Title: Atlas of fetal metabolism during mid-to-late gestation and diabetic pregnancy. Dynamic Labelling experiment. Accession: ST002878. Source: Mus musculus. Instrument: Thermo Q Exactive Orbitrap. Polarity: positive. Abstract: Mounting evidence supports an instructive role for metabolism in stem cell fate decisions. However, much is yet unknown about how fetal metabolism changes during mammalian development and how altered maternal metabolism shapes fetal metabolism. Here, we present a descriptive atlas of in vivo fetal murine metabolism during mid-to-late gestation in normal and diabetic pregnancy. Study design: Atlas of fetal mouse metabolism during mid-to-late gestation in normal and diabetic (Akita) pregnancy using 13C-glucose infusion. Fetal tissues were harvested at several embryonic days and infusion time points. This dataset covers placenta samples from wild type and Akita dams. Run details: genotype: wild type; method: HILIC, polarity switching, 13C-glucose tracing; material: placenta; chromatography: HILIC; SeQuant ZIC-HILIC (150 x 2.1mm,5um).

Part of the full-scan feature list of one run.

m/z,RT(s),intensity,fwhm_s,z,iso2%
124.039,1402,4.4e3,145,-,-
95.062,1402,3.1e3,21,-,-
145.076,1406,1.5e4,14,-,-
212.935,1406,3.9e3,42,-,-
283.102,1406,3.8e3,176,-,-
226.106,1406,3.5e3,145,-,-
174.148,1406,3.2e3,76,-,-
141.066,1406,3.1e3,28,-,-
216.066,1410,3.0e4,108,-,-
113.118,1410,4.5e3,28,-,-
512.502,1413,5.9e3,18,-,-
182.084,1413,4.2e3,132,-,-
383.126,1413,3.3e3,17,-,-
138.055,1413,2.8e3,17,-,-
130.122,1416,2.9e4,93,-,-
647.456,1416,9.7e3,31,1,-
136.112,1416,7.9e3,21,-,-
230.916,1416,4.4e3,125,-,-
137.071,1416,3.2e3,42,-,-
541.397,1416,2.9e3,42,-,-
427.153,1416,2.7e3,38,-,-
168.068,1420,4.9e4,73,1,-
232.040,1420,1.6e4,73,-,-
572.803,1420,3.8e3,69,-,-
97.076,1420,3.5e3,59,-,-
529.923,1420,3.4e3,80,-,-
123.091,1420,3.2e3,38,-,-
124.096,1420,2.3e3,49,-,-
313.284,1423,3.2e3,17,-,-
793.763,1423,2.9e3,25,-,-
214.983,1423,2.6e3,63,-,-
370.025,1427,1.2e4,59,-,-
156.041,1427,5.5e3,214,-,-
206.024,1427,5.4e3,87,-,-
398.839,1427,3.8e3,118,-,-
141.138,1427,3.8e3,17,-,-
711.753,1427,3.3e3,31,-,-
398.883,1427,3.0e3,73,-,-
802.781,1427,2.8e3,31,-,-
542.318,1427,2.8e3,45,-,-
689.772,1427,2.8e3,25,-,-
126.066,1427,2.7e3,42,-,-
413.011,1430,1.2e4,59,1,81
625.799,1430,4.3e3,69,-,-
866.726,1430,3.3e3,35,-,-
194.097,1430,2.4e3,17,-,-
371.022,1434,4.5e4,59,1,-
228.122,1434,3.3e3,73,-,-
129.091,1434,2.9e3,31,-,-
98.071,1434,2.7e3,90,-,-
369.022,1438,5.8e4,62,-,-
452.319,1441,2.9e3,90,-,-
815.745,1441,2.5e3,42,-,-
95.086,1444,5.8e4,52,-,-
388.252,1448,3.1e3,35,-,-
234.082,1448,2.7e3,38,-,-
371.161,1448,2.6e3,94,-,-
212.164,1451,3.0e3,45,-,-
327.336,1451,2.7e3,49,-,-
88.022,1451,2.4e3,35,-,-
160.966,1451,2.2e3,21,-,-
128.936,1455,7.7e3,69,-,-
113.118,1455,5.6e3,31,-,-
139.086,1455,2.9e3,45,-,-
137.025,1455,2.7e3,24,-,-
552.387,1455,2.6e3,24,-,-
112.122,1458,4.8e3,128,-,-
793.762,1458,2.9e3,17,-,-
432.278,1458,2.7e3,34,-,-
242.283,1458,2.6e3,20,-,-
246.242,1458,2.6e3,59,-,-
96.079,1462,3.9e3,125,-,-
112.108,1465,2.4e4,66,-,-
315.252,1465,3.2e3,62,-,-
213.184,1465,2.8e3,17,-,-
175.148,1465,2.6e3,24,-,-
96.081,1465,2.4e3,24,-,-
482.403,1468,3.1e3,28,-,-
95.086,1472,6.6e4,27,-,-
446.424,1472,3.6e3,87,-,-
699.793,1472,2.5e3,48,-,-
200.164,1472,2.4e3,42,-,-
128.949,1475,4.6e4,52,-,-
102.091,1475,2.7e4,18,-,-
227.200,1475,4.5e3,94,-,-
393.442,1475,3.7e3,45,-,-
255.231,1475,2.9e3,48,-,-
101.071,1475,2.7e3,21,-,-
138.091,1475,2.7e3,83,-,-
530.406,1475,2.6e3,31,-,-
537.163,1475,2.5e3,27,-,-
239.088,1475,2.5e3,35,-,-
253.215,1475,2.3e3,41,-,-
427.003,1479,3.2e3,34,-,-
198.185,1479,2.5e3,21,-,-
327.335,1479,2.5e3,24,-,-
128.949,1482,4.8e4,97,-,-
88.040,1482,3.6e3,132,-,-
678.767,1482,3.4e3,69,-,-
262.143,1482,2.7e3,38,-,-
